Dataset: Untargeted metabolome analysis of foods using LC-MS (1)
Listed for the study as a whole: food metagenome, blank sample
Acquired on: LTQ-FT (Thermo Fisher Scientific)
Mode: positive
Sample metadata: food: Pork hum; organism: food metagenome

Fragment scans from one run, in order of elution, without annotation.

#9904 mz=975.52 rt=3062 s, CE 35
335.08 33
359.62 26
439.41 18
455.67 11
457.58 36
495.24 40
523.03 12
593.04 54
597.17 23
615.15 32
633.33 61
695.35 16
712.52 21
739.28 47
755.66 26
771.12 51
816.60 47
827.54 6
832.40 7
842.64 5
893.95 24
900.24 59
906.23 28
909.69 71
919.88 25
927.58 13
947.89 73
953.07 7
959.36 78
965.44 100

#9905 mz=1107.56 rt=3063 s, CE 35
357.29 16
500.66 9
560.41 18
578.56 11
684.59 5
727.73 5
750.80 4
753.53 8
805.50 35
828.60 11
855.58 11
906.47 11
943.73 15
949.59 15
961.06 23
967.51 4
1009.68 21
1036.70 18
1054.30 22
1070.70 7
1083.99 49
1090.35 100
1091.10 23
1091.98 9
1096.04 80

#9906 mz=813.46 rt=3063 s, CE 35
291.23 3
336.90 5
421.35 10
439.41 43
457.27 71
516.07 4
579.11 16
597.47 18
615.35 100
621.66 7
633.10 8
648.40 3
651.53 4
669.05 5
671.53 4
703.51 3
734.90 5
758.41 17

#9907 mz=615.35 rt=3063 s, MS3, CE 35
229.34 9
281.30 19
439.29 21
525.30 25
579.39 40
580.00 100
597.34 81

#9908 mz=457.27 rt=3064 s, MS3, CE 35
288.97 6
365.55 8
369.26 42
387.44 45
421.31 90
427.46 44
439.48 100

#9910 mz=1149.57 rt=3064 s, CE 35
454.37 7
498.50 22
752.59 43
793.77 12
821.43 68
945.78 12
1011.18 26
1025.63 45
1035.21 100
1057.68 21
1066.85 28
1090.46 35
1113.26 46
1122.79 30
1125.89 29
1131.24 57
1132.62 45
1133.23 9

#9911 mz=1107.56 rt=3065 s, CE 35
371.18 29
499.63 15
675.30 19
756.86 34
810.49 51
930.38 61
944.89 70
979.65 47
987.56 38
992.74 35
1073.83 100
1084.98 27

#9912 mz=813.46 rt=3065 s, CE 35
263.36 4
265.20 3
285.51 3
381.56 7
421.50 28
439.32 52
457.34 72
474.90 6
561.19 3
569.52 8
573.40 3
579.48 12
597.20 19
614.92 17
615.52 100
632.92 17
633.66 7
668.49 4
705.37 10
718.47 6
720.51 3
754.03 3
774.22 3

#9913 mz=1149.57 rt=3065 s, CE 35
538.48 9
571.36 14
626.11 6
747.40 12
754.28 17
764.76 4
857.64 20
889.72 8
922.98 41
1029.14 21
1033.41 8
1069.40 4
1076.77 34
1078.97 35
1090.49 7
1093.15 16
1094.16 11
1106.64 6
1107.83 12
1117.94 19
1122.90 100
1128.43 24
1132.63 7

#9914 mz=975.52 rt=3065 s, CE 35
320.81 47
381.11 6
403.61 10
421.72 20
439.39 19
457.41 14
528.21 21
528.97 100
546.36 25
587.09 32
615.55 39
624.99 9
633.54 19
636.97 17
652.26 9
727.20 16
759.50 53
813.06 18
865.90 20
877.03 22
885.65 10
909.89 29
915.60 5
919.48 9
930.27 72
930.88 78
965.14 54

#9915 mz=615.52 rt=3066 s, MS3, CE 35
189.21 16
201.17 9
263.52 24
265.37 29
351.31 9
421.50 58
439.48 18
457.53 8
579.07 8
597.56 100

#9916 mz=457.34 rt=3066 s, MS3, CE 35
190.89 7
215.38 14
227.13 6
255.21 5
285.29 11
287.46 11
289.23 9
290.90 12
317.27 5
343.41 6
363.36 5
409.52 20
421.55 7
439.43 100

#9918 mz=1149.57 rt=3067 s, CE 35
454.50 18
455.35 24
508.52 6
553.19 23
567.14 8
609.77 82
630.97 51
653.15 19
757.73 8
780.40 11
796.45 9
840.00 58
862.30 41
868.83 64
915.65 31
917.57 40
931.37 92
953.60 21
1006.52 23
1011.47 96
1020.91 27
1048.63 100
1051.33 6
1053.27 62
1055.05 66
1084.81 16
1100.21 10
1121.81 11
1140.32 58

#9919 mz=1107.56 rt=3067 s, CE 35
485.97 9
559.52 15
576.49 10
604.10 9
744.56 10
779.50 6
798.93 100
841.71 7
851.90 21
875.20 16
905.70 75
969.38 57
998.15 21
1026.63 14
1027.49 5
1030.06 18
1036.59 15
1055.92 21
1078.27 56
1084.10 22
1087.50 10
1089.14 13

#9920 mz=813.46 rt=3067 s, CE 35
277.25 3
337.34 5
379.26 10
381.41 4
399.37 6
409.00 10
411.66 6
421.37 24
427.79 14
439.47 46
455.52 4
457.32 80
474.69 6
579.51 4
597.52 21
615.33 100
632.55 10
633.34 28
732.53 6
789.13 12
796.42 18

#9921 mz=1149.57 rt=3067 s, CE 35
509.27 40
630.43 46
633.07 59
852.42 72
955.96 97
958.93 79
998.77 81
1052.91 12
1073.79 56
1081.87 22
1122.61 100

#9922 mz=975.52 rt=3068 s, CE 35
257.50 16
439.09 13
523.16 13
545.39 9
611.13 13
678.17 16
691.47 27
727.30 19
755.20 30
763.26 38
778.17 6
813.63 8
816.66 4
835.62 42
845.62 22
846.32 12
860.34 17
870.33 14
926.11 26
929.72 11
930.60 33
937.59 42
942.00 45
948.67 45
949.76 42
951.86 100
958.97 8
967.04 16

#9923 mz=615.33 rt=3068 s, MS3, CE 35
265.28 5
297.36 17
351.28 31
377.42 15
409.55 23
419.31 11
421.44 100
439.32 58
457.02 7
486.99 18
523.41 8
569.38 21
579.55 54
597.31 90

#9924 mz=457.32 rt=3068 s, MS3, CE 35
247.14 21
285.01 63
351.21 43
415.46 74
439.41 100

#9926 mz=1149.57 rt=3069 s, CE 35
458.30 8
529.50 27
579.40 19
615.37 89
635.26 16
642.26 30
653.42 44
709.56 38
711.67 18
834.76 27
838.32 15
844.99 45
949.51 71
964.41 30
985.13 57
992.90 100
1005.76 45
1036.01 67
1040.51 39
1077.71 44
1095.17 70
1097.47 24
1098.14 18
1105.70 55
1120.71 6

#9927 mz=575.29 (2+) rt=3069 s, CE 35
159.40 25
285.33 7
292.40 5
357.30 59
360.35 54
393.40 15
434.56 18
510.28 20
530.16 22
531.28 33
557.07 42
566.86 41
639.48 39
664.52 85
704.56 100
712.82 26
716.53 32
743.43 37
767.92 30
843.68 15
902.51 31

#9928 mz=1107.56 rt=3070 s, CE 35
542.37 27
850.18 53
881.42 25
1014.49 65
1037.90 24
1055.78 81
1062.57 33
1063.47 51
1089.93 22
1092.04 100

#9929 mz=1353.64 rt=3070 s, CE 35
1058.22 12
1248.34 36
1281.10 28
1327.25 34
1335.65 19
1337.97 63
1339.95 100

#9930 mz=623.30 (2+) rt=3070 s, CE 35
300.03 39
318.42 32
390.30 19
453.39 33
461.12 75
469.11 100
471.53 79
505.46 31
535.66 77
550.01 40
554.82 8
574.80 85
576.63 20
577.40 38
578.55 18
597.55 17
598.42 9
599.24 33
602.97 8
712.14 47
715.12 48
784.15 9
811.32 64
832.39 16
837.39 18
839.54 35
841.72 35
846.67 41
858.72 66
936.90 42
961.45 15
983.34 7
1041.77 44

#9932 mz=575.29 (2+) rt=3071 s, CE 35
148.60 6
177.02 23
198.25 17
246.98 45
272.78 40
279.04 14
347.78 14
408.38 21
433.57 8
451.06 11
472.93 8
476.43 16
477.13 34
483.29 43
484.64 53
489.16 22
496.22 33
511.26 39
515.72 51
530.44 14
544.97 78
556.49 15
557.55 100
558.39 20
623.98 42
653.37 17
673.89 15
674.85 8
727.14 6
843.71 12

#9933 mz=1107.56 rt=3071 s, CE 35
585.42 100
620.63 99
665.37 28
707.34 71
779.41 19
970.01 93
1049.31 57
1080.67 76

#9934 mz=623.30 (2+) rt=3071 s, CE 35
255.11 10
291.30 22
369.10 16
369.82 41
542.28 6
546.33 16
559.52 10
574.48 16
597.72 100
598.49 30
600.90 11
605.30 23
709.78 86
728.18 24
732.41 9
742.60 15
761.15 18
811.03 25
830.55 6
864.40 31
937.82 18
957.24 12
1080.70 11

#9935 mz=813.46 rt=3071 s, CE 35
267.31 7
323.30 6
351.22 8
373.08 3
382.28 5
403.60 5
404.36 5
406.09 4
411.54 6
421.44 21
422.37 7
439.28 55
440.29 46
457.37 65
458.27 45
474.26 4
475.58 4
517.27 5
552.53 3
579.40 21
580.32 6
597.42 41
598.41 15
615.46 100
616.32 73
632.87 15
633.79 5
634.72 8
769.39 3
795.98 5

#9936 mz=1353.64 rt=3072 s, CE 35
633.56 6
720.37 24
742.68 8
976.74 38
1008.97 51
1040.60 100
1106.32 12
1108.24 14
1184.84 22
1189.93 85
1227.97 34
1256.85 46
1261.94 25
1266.68 7
1322.27 27
1353.75 19

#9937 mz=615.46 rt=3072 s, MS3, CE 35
227.33 100
273.13 48

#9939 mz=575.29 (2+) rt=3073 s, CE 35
165.93 15
243.22 11
244.99 11
328.12 21
365.27 9
411.55 41
428.06 8
431.23 12
433.24 10
434.55 30
451.08 16
459.28 9
474.35 40
492.33 14
509.33 16
514.49 95
519.60 53
534.12 29
556.46 64
557.26 19
564.19 100
565.76 34
583.83 29
611.54 28
647.50 23
664.41 41
674.54 11
675.66 18
676.56 18
700.77 28
709.99 54
798.55 13
808.59 29
919.76 22
957.86 14
1016.44 12

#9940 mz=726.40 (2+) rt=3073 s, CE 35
367.08 4
395.35 18
475.31 59
567.40 3
589.54 4
602.41 5
603.21 23
637.90 8
651.80 72
667.98 4
716.35 6
736.41 4
816.07 8
818.47 4
825.11 10
843.96 8
849.12 9
849.73 36
863.22 4
866.97 6
884.13 6
908.74 10
977.70 100
1057.52 70
1156.65 12
1203.74 16
1302.34 4
1302.98 4
1324.69 5

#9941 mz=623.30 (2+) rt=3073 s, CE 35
245.31 8
338.99 17
372.00 42
421.28 15
429.14 56
437.55 16
461.36 72
469.27 8
511.21 10
542.00 67
591.33 18
595.58 54
598.37 97
599.26 32
604.14 22
605.22 29
606.35 29
698.79 42
703.40 7
733.92 47
763.28 36
773.96 8
775.22 33
785.48 60
811.17 18
819.10 100
827.10 36
876.38 62
877.46 69
938.49 86
1012.42 15
1229.17 15

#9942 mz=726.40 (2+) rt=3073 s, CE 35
296.14 7
326.19 5
367.29 3
395.18 24
475.24 47
476.36 9
538.46 3
602.41 6
603.29 21
604.31 3
637.67 10
652.01 67
716.44 13
736.45 6
849.49 21
850.57 9
908.70 5
977.59 100
978.55 22
1057.59 52
1058.66 12
1156.49 5
1157.60 5
1203.67 7
1302.76 6

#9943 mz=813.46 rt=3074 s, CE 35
260.92 9
339.01 11
360.82 6
399.31 5
404.34 5
421.48 27
422.30 6
439.42 57
440.42 21
457.21 64
458.33 38
487.32 11
507.22 10
556.22 9
579.37 7
580.61 5
597.38 49
598.55 5
615.56 91
616.34 100
633.07 25
633.83 6
637.31 5
679.92 25
685.47 4
699.51 4
710.49 10
711.33 4
729.63 14
748.61 4
753.19 11
771.03 13
786.46 12
797.45 31
800.39 10
801.76 18

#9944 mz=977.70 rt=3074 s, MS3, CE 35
403.16 4
407.19 3
425.20 5
427.45 7
439.73 3
455.34 9
472.48 15
492.32 4
506.32 4
566.16 11
583.44 100
636.61 4
680.26 6
682.46 8
736.62 6
751.55 16
762.91 5
765.69 4
779.31 32
781.67 19
846.60 5
863.74 14
864.96 8
878.63 98
932.40 5
933.39 14
949.58 53
959.70 16
960.56 42

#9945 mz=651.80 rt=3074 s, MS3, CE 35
296.34 4
326.21 18
328.91 8
395.34 20
436.32 5
455.65 5
492.56 6
503.66 19
552.84 16
567.41 8
583.38 36
602.41 100
610.70 18
638.00 38

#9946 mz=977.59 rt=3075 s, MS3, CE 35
395.03 9
406.79 8
407.55 11
427.21 11
455.41 35
478.63 9
486.23 13
505.47 7
514.43 16
523.23 9
537.30 19
540.20 9
583.28 44
619.73 16
625.53 16
637.60 20
652.97 11
654.80 29
682.35 29
737.79 7
762.67 8
767.39 10
779.57 100
781.58 8
796.57 8
809.40 9
850.56 9
861.53 10
866.68 30
878.56 42
880.51 9
888.60 9
932.81 9
949.69 33
960.12 34
960.73 10

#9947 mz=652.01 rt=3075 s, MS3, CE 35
213.05 7
227.31 19
296.17 6
326.06 38
355.49 4
367.24 11
394.73 4
395.40 43
436.52 10
437.47 4
468.16 11
539.25 19
550.68 11
583.64 16
588.46 6
602.45 100
603.23 4
603.96 9
629.53 3
630.69 3
637.94 35
638.70 5
642.10 18

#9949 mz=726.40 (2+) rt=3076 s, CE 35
296.23 8
326.17 3
367.29 4
395.29 18
475.21 45
567.32 5
602.30 4
603.34 18
637.84 5
651.89 50
716.39 6
736.45 9
849.58 34
977.55 100
1057.55 69
1156.59 10
1203.59 8
1302.65 9
